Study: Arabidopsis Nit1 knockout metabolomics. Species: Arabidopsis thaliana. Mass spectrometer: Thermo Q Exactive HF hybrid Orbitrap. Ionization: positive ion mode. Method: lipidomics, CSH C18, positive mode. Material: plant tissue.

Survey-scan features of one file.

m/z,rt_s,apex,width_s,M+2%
178.095,762,6.0e5,3,-
410.857,762,5.6e5,2,-
247.167,762,2.8e6,3,-
362.927,762,2.4e6,2,-
430.914,762,2.2e6,2,-
317.115,762,2.1e6,2,-
498.902,762,1.2e6,2,-
420.885,762,1.2e6,2,-
294.939,762,1.2e6,2,-
352.898,762,1.1e6,2,-
158.964,762,1.0e6,3,-
566.890,762,9.1e5,2,-
488.873,762,8.7e5,2,-
556.861,762,7.7e5,2,-
624.848,762,5.8e5,2,-
634.876,762,5.8e5,2,-
429.241,762,5.6e5,2,-
871.574,763,9.1e5,2,-
300.145,763,3.1e6,4,-
242.121,763,2.3e6,3,-
187.058,763,1.7e6,3,4
258.098,763,1.6e6,4,-
200.074,763,1.2e6,3,-
252.046,763,6.7e5,10,-
141.001,763,4.0e6,8,-
128.954,763,1.7e6,1,-
284.994,763,1.3e6,3,-
198.957,763,1.1e6,2,-
146.165,763,4.9e5,2,-
264.929,764,5.6e5,3,-
226.952,765,4.6e6,5,-
216.923,765,1.5e6,6,-
362.927,765,1.1e6,5,-
430.914,765,9.1e5,4,-
230.141,765,6.6e5,7,-
294.939,765,6.5e5,5,-
258.150,765,5.7e5,7,-
131.163,768,6.2e5,3,-
